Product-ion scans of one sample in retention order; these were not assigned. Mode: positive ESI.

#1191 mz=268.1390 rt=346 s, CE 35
strong (>30%): 106.056 232.123 250.139
medium (5-30%): 88.116 148.194
weak (<5%): 107.046 130.145 134.140 172.124 184.067 202.147 206.155 214.147 224.247 233.158 251.171

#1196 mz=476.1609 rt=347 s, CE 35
strong (>30%): 163.020 324.257 324.909 342.963
medium (5-30%): 144.909 181.008 295.944 307.010 342.316 457.778
weak (<5%): 161.858 216.063 217.015 277.938 288.288 289.141 340.131 378.072

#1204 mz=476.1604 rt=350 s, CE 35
strong (>30%): 163.159 325.189 342.914
medium (5-30%): 144.954 181.044 296.099 306.919 439.824 458.062
weak (<5%): 134.070 216.980 235.138 288.863 323.361 377.992 457.312

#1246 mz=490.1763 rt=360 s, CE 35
strong (>30%): 148.055

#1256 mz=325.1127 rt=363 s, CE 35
strong (>30%): 145.043 162.870 270.920 288.817
medium (5-30%): 97.127 109.140 127.077
weak (<5%): 252.996 288.046 306.969

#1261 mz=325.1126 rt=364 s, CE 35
strong (>30%): 145.040 162.925 270.911 288.971
medium (5-30%): 97.019 127.033 288.180 306.917
weak (<5%): 109.038 246.967 253.051 258.842 282.061

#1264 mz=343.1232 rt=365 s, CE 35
strong (>30%): 145.014 314.247 324.136 325.097 326.007
medium (5-30%): 127.042 146.047 163.037 181.082 218.171 228.263 260.014 268.314 271.245 272.068 275.038 280.044 289.983 297.175
weak (<5%): 163.921 174.069 243.129

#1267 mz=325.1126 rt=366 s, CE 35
strong (>30%): 162.938 270.940 288.853
medium (5-30%): 127.028 145.056 252.972 258.988 287.999 306.880
weak (<5%): 97.073 109.102 199.040 210.934 217.008 222.962 229.129 240.946 247.070 258.087

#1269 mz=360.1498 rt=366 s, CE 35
strong (>30%): 324.889
medium (5-30%): 127.071 162.937 180.019 198.079 289.053 306.686 324.203
weak (<5%): 145.161 180.893 258.795 271.043 276.804 288.300

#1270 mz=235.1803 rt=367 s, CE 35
strong (>30%): 86.036
weak (<5%): 217.161

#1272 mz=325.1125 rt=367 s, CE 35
strong (>30%): 288.865
medium (5-30%): 127.145 144.971 163.006 253.099 258.848 271.023 288.169 306.928
weak (<5%): 97.016 109.139 192.896 199.055 211.093 216.882 223.114 229.120 241.171 247.016 258.227 286.844

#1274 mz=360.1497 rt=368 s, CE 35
strong (>30%): 324.770
medium (5-30%): 162.997 180.017 198.107 288.909 342.177 342.809
weak (<5%): 127.130 144.926 258.811 271.043 288.306 306.856

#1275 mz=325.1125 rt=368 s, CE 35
strong (>30%): 271.020 288.269 288.943
medium (5-30%): 127.172 144.967 163.012 252.983 258.735 306.989
weak (<5%): 97.101 199.133 210.971 216.892 223.232 229.200 240.818 246.992 272.053 286.718 289.874

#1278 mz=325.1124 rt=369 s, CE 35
strong (>30%): 270.996 288.871
medium (5-30%): 127.118 145.062 163.089 252.951 258.852 288.138 306.930
weak (<5%): 97.046 192.842 198.993 210.986 216.983 223.143 229.091 247.067

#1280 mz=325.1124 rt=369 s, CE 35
strong (>30%): 288.848
medium (5-30%): 127.079 144.975 162.958 252.992 258.775 271.035 288.021 306.995
weak (<5%): 199.141 216.926 223.088 229.144 240.923 247.024 257.821

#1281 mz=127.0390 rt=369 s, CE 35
strong (>30%): 108.994
medium (5-30%): 68.985 99.015
weak (<5%): 81.046 97.102 109.986

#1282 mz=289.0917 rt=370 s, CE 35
strong (>30%): 127.048 253.032 271.008
medium (5-30%): 97.135 99.099 109.080 145.032 150.998 162.921 181.012 187.108 205.047 211.038 223.089 224.989 241.126 243.177 259.110 261.067
weak (<5%): 107.019 111.019 117.112 129.124 135.139 137.135 161.117 165.129 193.104 195.147 197.038 199.116 215.173 217.046 228.983 235.056 279.842

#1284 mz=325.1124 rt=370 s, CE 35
strong (>30%): 288.841
medium (5-30%): 126.994 144.945 162.948 252.987 258.888 271.015 287.956 307.062
weak (<5%): 199.008 211.125 217.023 223.183 229.161 247.090 257.989

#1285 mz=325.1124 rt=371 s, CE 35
strong (>30%): 288.907
medium (5-30%): 127.055 144.945 162.892 253.024 258.724 270.954 288.164 307.147
weak (<5%): 192.784 199.002 217.013 222.953 229.043 241.045 247.029 272.011 289.926

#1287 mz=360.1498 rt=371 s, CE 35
strong (>30%): 324.860
medium (5-30%): 180.009 197.974 288.871 341.999
weak (<5%): 127.025 144.898 163.119 306.859 343.016

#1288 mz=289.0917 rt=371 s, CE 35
strong (>30%): 253.055 271.041
medium (5-30%): 97.102 127.094 145.052 165.150 169.066 181.080 193.027 198.910 207.163 211.093 223.195 229.134 235.096 241.225 242.992 259.043
weak (<5%): 85.071 99.030 101.121 109.118 111.029 117.115 135.085 137.065 146.920 151.026 153.037 155.013 171.183 175.199 177.121 189.120 195.142 225.004

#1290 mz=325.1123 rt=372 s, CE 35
strong (>30%): 271.028 288.872
medium (5-30%): 127.009 145.018 162.993 252.956 258.713 288.235 306.959
weak (<5%): 97.106 192.987 199.067 205.128 211.073 217.068 223.111 229.106 247.105 257.313 257.952 286.726

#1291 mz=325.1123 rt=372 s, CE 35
strong (>30%): 288.892
medium (5-30%): 127.022 144.995 162.907 252.978 258.793 270.956 288.075 306.944
weak (<5%): 199.156 216.883 222.951 229.089 247.070 257.886 286.251 287.252 289.933

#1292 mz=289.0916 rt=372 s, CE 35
strong (>30%): 126.990 253.101 271.070
medium (5-30%): 109.038 144.916 162.939 181.016 199.014 200.184 207.018 211.074 223.101 229.162 235.048 241.029 242.957
weak (<5%): 85.006 97.088 99.019 116.972 135.134 153.151 154.962 161.133 165.162 169.159 171.049 189.130 193.071 195.088 205.098 217.065 225.158 259.160 261.076 279.930

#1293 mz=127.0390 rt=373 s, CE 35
strong (>30%): 108.957
medium (5-30%): 69.084 98.964 110.077
weak (<5%): 71.064 81.015 97.062

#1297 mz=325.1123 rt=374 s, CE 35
strong (>30%): 288.883
medium (5-30%): 127.105 144.963 162.973 252.986 258.728 271.059 288.251 289.917 306.987
weak (<5%): 192.853 199.189 216.924 223.132 229.128 241.098 247.043 272.084 286.857

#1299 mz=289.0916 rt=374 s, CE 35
strong (>30%): 127.000 144.990 200.108 252.949 270.940
medium (5-30%): 109.075 161.019 162.943 181.036 193.044 207.145 211.016 222.958 225.056 228.978 235.090 241.146 243.069 272.078
weak (<5%): 97.107 99.018 111.050 134.969 147.070 155.002 165.127 171.132 191.141 194.846 198.945 205.192 208.146 215.087 217.129 253.979 260.720

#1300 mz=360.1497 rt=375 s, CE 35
strong (>30%): 324.852
medium (5-30%): 180.036 289.046 342.026
weak (<5%): 127.150 144.893 163.151 197.986 271.013 306.973 342.860

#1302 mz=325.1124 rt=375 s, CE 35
strong (>30%): 270.999 288.843
medium (5-30%): 127.051 145.037 162.898 253.046 258.831 288.066 307.019
weak (<5%): 97.122 199.064 211.066 217.034 223.017 229.062 241.036 247.091 257.939

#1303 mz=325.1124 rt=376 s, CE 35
strong (>30%): 288.848
medium (5-30%): 127.092 144.968 162.916 252.972 258.717 270.995 288.131 306.962
weak (<5%): 97.116 199.026 211.078 217.119 223.212 229.148 240.898 247.099 289.776

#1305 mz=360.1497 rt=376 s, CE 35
strong (>30%): 324.838
medium (5-30%): 180.039 288.922 342.021
weak (<5%): 127.050 145.043 162.930 197.973 258.717 271.004 288.226 307.120 342.919

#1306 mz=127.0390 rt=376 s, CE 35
strong (>30%): 108.982
medium (5-30%): 99.107
weak (<5%): 69.088 71.014 80.990

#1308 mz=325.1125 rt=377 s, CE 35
strong (>30%): 288.883
medium (5-30%): 127.062 145.026 162.921 252.935 258.960 270.971 288.226 306.941
weak (<5%): 199.111 211.149 216.967 223.048 229.078 241.152 247.103 258.004

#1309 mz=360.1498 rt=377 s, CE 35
strong (>30%): 324.821
medium (5-30%): 180.052 288.975 341.998 342.916
weak (<5%): 126.941 144.958 163.018 198.004 270.931 288.044 306.983

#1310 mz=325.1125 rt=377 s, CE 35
strong (>30%): 288.840
medium (5-30%): 126.996 144.958 162.877 252.952 258.791 271.016 288.025 306.992
weak (<5%): 199.052 211.049 217.064 223.128 229.041 247.037 257.935 289.907

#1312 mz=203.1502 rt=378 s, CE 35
strong (>30%): 88.107 115.982 158.095
weak (<5%): 71.088 112.066 114.054 133.136 185.071 186.176

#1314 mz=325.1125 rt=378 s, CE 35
strong (>30%): 270.939 288.905
medium (5-30%): 127.048 144.985 162.916 252.967 258.851 288.183 306.917
weak (<5%): 97.065 192.949 199.044 210.977 216.949 223.208 229.018 241.045 247.044 258.105

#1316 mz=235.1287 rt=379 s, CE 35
strong (>30%): 217.132
medium (5-30%): 86.067 88.075 106.043
weak (<5%): 218.099

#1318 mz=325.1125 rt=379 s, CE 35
strong (>30%): 271.972 289.928
medium (5-30%): 144.993 145.941 163.081 164.116 254.015 282.050 288.013 288.993 308.065
weak (<5%): 127.088 128.122 130.091 200.211 211.895 223.987 236.059 241.146 248.108 251.972 252.834 258.731 260.215 271.255 296.290

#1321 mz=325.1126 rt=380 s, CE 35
strong (>30%): 271.021 288.884
medium (5-30%): 127.139 145.058 163.029 252.959 258.871 288.258 307.013
weak (<5%): 96.987 192.836 199.160 211.101 217.070 222.904 229.061 240.935 247.050 258.099 287.146

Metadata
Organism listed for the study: Cucurbita maxima
Mass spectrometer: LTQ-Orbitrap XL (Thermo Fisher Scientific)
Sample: treatment: boiled; tissue: fruit; isolate: KDRI2022_SE67_CM0001; organism: Cucurbita maxima
Data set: LC-MS analysis of boiled squash
Repository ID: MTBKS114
